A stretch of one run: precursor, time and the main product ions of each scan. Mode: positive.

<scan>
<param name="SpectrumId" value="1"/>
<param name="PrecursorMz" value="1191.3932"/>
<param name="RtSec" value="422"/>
<mass>184.073 760.581 786.596 787.595 808.580 809.581 810.596 811.598 1191.380</mass>
<rel>7 3 100 15 6 6 50 7 6</rel>
</scan>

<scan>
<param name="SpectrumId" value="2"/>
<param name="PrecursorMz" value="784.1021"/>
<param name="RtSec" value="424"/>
<mass>125.000 184.073 185.077 760.584 761.582 762.594 782.556</mass>
<rel>2 100 5 3 3 3 3</rel>
</scan>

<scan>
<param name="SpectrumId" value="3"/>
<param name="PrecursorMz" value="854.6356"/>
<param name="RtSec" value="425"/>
<mass>184.073 794.598 795.613 796.614</mass>
<rel>56 6 3 100</rel>
</scan>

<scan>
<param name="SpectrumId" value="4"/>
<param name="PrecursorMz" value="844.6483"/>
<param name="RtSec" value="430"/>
<mass>184.074 786.596 844.648</mass>
<rel>11 100 14</rel>
</scan>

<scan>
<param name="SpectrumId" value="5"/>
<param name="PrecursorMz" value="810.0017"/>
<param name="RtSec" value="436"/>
<mass>124.999 184.073 604.528 626.519 750.507 786.595 787.596 788.607</mass>
<rel>2 100 2 8 9 4 4 2</rel>
</scan>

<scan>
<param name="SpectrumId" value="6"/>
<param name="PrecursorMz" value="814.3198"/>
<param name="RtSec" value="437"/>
<mass>125.000 184.074 185.076 186.078 812.004</mass>
<rel>3 100 26 8 3</rel>
</scan>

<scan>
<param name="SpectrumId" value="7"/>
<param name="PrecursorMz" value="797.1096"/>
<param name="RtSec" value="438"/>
<mass>124.999 184.074 185.077 186.079 598.560 651.526 655.573 722.541 759.636 760.626 775.537 781.616 782.592 785.658 786.600 786.636 797.105</mass>
<rel>3 100 7 3 3 3 3 6 13 2 3 26 2 3 3 2 9</rel>
</scan>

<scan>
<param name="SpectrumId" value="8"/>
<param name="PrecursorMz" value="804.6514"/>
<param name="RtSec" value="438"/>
<mass>184.074 746.603 804.653</mass>
<rel>13 100 16</rel>
</scan>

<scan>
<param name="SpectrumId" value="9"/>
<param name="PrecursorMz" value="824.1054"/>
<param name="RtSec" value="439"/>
<mass>125.000 184.073 185.075 651.524 652.532 764.610 765.609 766.573 775.518 776.529 812.614 813.614</mass>
<rel>3 100 6 5 4 3 7 5 9 3 43 45</rel>
</scan>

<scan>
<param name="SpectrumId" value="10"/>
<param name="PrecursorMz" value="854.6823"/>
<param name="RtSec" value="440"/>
<mass>184.073 795.604 796.614</mass>
<rel>11 5 100</rel>
</scan>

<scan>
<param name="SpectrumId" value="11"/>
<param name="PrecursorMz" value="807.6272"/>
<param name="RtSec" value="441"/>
<mass>184.073 185.075 579.529 624.565 666.576 748.556 749.608 762.591 785.652 786.599 807.625</mass>
<rel>10 1 1 10 1 19 3 1 1 1 100</rel>
</scan>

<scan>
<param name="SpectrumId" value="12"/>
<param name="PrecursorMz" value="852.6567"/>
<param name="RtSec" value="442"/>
<mass>184.073 794.602 852.648</mass>
<rel>12 100 22</rel>
</scan>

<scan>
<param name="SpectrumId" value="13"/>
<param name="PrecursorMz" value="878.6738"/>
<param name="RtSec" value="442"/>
<mass>184.073 820.616 878.670</mass>
<rel>11 100 16</rel>
</scan>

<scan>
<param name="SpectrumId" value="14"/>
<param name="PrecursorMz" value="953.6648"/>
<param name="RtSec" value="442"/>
<mass>184.073 759.632 953.661</mass>
<rel>15 100 19</rel>
</scan>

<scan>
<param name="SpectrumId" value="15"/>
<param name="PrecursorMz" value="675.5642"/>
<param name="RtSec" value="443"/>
<mass>59.062 147.120 184.071 197.131 205.032 215.138 223.059 241.054 271.198 271.210 278.248 279.113 297.125 335.179 343.091 361.098 605.293 605.335 616.148 616.176 617.184 640.554 640.628 675.558</mass>
<rel>16 1 14 1 1 1 2 1 1 1 1 7 1 1 1 1 1 2 1 1 1 3 1 100</rel>
</scan>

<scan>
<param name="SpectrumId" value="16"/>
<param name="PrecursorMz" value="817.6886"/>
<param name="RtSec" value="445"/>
<mass>184.072 759.559 759.632</mass>
<rel>30 8 100</rel>
</scan>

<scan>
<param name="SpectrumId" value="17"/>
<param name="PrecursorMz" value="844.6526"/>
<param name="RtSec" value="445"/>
<mass>184.072 785.646 786.611 844.643</mass>
<rel>16 4 100 23</rel>
</scan>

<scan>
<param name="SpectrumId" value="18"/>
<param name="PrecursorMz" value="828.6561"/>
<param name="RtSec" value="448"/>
<mass>184.073 770.598</mass>
<rel>14 100</rel>
</scan>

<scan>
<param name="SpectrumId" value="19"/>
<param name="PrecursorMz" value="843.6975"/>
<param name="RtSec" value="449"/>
<mass>184.074 785.573 785.648 843.697</mass>
<rel>18 2 100 16</rel>
</scan>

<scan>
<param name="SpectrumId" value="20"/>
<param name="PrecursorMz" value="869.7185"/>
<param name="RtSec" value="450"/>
<mass>184.074 811.571 811.662 869.712</mass>
<rel>17 3 100 13</rel>
</scan>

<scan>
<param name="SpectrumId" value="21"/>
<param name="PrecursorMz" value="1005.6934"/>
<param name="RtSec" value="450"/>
<mass>184.074 810.594 811.589 811.664 1005.692</mass>
<rel>12 3 9 100 24</rel>
</scan>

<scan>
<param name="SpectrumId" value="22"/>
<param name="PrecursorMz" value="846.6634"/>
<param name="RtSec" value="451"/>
<mass>184.074 788.610 846.659</mass>
<rel>11 100 18</rel>
</scan>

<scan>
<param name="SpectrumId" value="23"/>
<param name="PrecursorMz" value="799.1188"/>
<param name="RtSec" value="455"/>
<mass>125.001 184.073 185.078 217.018 411.045 605.072 781.653 786.604 787.653 788.612 789.616 790.621 799.114</mass>
<rel>3 100 4 6 11 3 4 2 2 9 9 3 15</rel>
</scan>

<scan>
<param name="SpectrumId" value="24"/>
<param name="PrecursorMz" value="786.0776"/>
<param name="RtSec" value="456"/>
<mass>125.000 184.073 767.638</mass>
<rel>3 100 3</rel>
</scan>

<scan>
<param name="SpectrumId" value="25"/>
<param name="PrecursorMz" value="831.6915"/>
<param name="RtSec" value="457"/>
<mass>184.073 773.644 831.690</mass>
<rel>37 85 100</rel>
</scan>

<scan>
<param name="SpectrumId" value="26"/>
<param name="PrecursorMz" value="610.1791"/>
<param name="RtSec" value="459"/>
<mass>73.049 147.067 221.084 239.236 263.238 267.000 281.051 285.010 299.069 311.258 313.274 326.963 337.274 339.289 355.068 371.102 400.983 415.039 489.051 575.500 577.125 593.507 610.181</mass>
<rel>1 2 8 1 1 7 9 1 1 6 23 1 21 7 49 2 7 4 1 45 2 2 100</rel>
</scan>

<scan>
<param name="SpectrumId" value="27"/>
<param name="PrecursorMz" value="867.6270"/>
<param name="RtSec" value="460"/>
<mass>184.072 185.079 262.048 726.515 782.579 782.605 785.560 785.596 807.618 807.650 808.589 809.588 811.599 837.615 864.879</mass>
<rel>22 4 2 3 2 3 5 9 7 7 6 100 5 4 2</rel>
</scan>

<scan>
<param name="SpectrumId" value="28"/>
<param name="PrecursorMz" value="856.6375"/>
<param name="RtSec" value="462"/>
<mass>184.073 796.637 798.632 856.637</mass>
<rel>16 6 100 88</rel>
</scan>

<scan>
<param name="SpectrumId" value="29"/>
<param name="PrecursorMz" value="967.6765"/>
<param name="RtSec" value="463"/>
<mass>184.074 773.646 967.675</mass>
<rel>12 100 21</rel>
</scan>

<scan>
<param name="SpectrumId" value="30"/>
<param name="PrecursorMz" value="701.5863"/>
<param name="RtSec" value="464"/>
<mass>59.063 184.074 340.292 439.292 581.526 665.597 683.587 701.578</mass>
<rel>17 6 1 1 1 1 1 100</rel>
</scan>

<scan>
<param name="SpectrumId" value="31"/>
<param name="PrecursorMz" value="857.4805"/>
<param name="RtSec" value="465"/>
<mass>184.073 195.036 799.662 857.476</mass>
<rel>18 15 100 26</rel>
</scan>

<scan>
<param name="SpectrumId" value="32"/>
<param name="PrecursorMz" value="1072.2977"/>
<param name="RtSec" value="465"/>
<mass>221.081 267.004 281.053 297.091 341.004 341.020 355.068 359.028 371.101 389.107 415.035 429.089 445.116 503.090 519.134 577.119 663.463 677.534 799.180 821.635 836.635 878.608 878.668 1037.237 1037.259 1037.298 1072.307</mass>
<rel>1 1 4 1 1 2 19 3 17 1 1 11 9 5 4 2 2 1 1 2 1 1 1 1 7 2 100</rel>
</scan>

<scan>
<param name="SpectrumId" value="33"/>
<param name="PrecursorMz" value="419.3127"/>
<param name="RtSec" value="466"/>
<mass>55.056 71.089 85.100 86.097 105.068 118.921 119.090 136.936 149.023 162.946 180.956 184.070 217.019 222.016 240.027 250.260 262.251 264.271 275.163 288.198 293.180 301.202 314.991 333.001 359.054 384.318 392.310 402.342 404.301 410.306 419.311</mass>
<rel>1 1 1 1 1 1 1 2 8 12 2 3 1 2 4 2 8 1 3 1 1 1 7 1 1 2 1 1 1 16 100</rel>
</scan>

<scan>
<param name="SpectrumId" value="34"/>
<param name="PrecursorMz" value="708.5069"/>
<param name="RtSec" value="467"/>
<mass>59.062 383.146 439.196 495.267 551.327 567.553 593.500 607.382 607.400 663.449 667.231 708.506</mass>
<rel>2 4 8 17 23 8 2 16 9 70 4 100</rel>
</scan>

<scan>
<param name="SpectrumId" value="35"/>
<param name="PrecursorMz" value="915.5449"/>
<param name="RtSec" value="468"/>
<mass>59.062 184.075 195.036 253.088 721.503 857.478 857.639 915.543</mass>
<rel>4 2 9 30 100 4 5 10</rel>
</scan>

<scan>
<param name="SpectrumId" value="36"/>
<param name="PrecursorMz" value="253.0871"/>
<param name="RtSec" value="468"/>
<mass>59.063 88.938 116.968 134.979 195.036 253.090</mass>
<rel>40 2 66 5 100 11</rel>
</scan>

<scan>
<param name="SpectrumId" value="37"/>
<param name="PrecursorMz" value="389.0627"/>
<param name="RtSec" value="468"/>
<mass>116.968 134.979 195.036 329.017 371.054 389.064</mass>
<rel>27 4 100 2 20 6</rel>
</scan>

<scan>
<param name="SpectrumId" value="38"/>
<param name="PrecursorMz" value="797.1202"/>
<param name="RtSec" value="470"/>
<mass>125.000 184.074 185.078 262.254 263.256 280.258 510.387 598.592 598.613 599.581 612.561 613.567 614.588 616.582 616.605 655.547 737.548 738.577 758.570 763.583 772.597 778.645 778.665 779.665 780.547 781.548 783.555 784.601 785.609 787.659 787.698 788.601 788.672 789.607 793.654</mass>
<rel>2 100 6 20 3 3 2 5 6 2 3 12 3 4 17 4 13 9 9 3 8 27 16 10 9 2 3 5 2 6 3 7 9 4 3</rel>
</scan>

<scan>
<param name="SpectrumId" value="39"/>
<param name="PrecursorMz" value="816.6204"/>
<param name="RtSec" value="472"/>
<mass>184.074 185.077 186.078 187.080 758.567 798.679 813.682</mass>
<rel>100 35 23 2 72 6 4</rel>
</scan>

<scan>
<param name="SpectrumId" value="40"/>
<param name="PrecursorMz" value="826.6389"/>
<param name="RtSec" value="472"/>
<mass>184.073 185.077 186.077 262.252 264.268 616.594 628.600 630.614 643.568 646.612 664.626 767.550 768.584 777.589 808.661 814.688 815.678</mass>
<rel>79 12 4 5 11 5 33 6 4 39 5 10 28 3 100 8 7</rel>
</scan>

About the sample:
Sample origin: Homo sapiens
Sample: method: positive mode QTOF; material: fasted plasma; clinical group: healthy control
Data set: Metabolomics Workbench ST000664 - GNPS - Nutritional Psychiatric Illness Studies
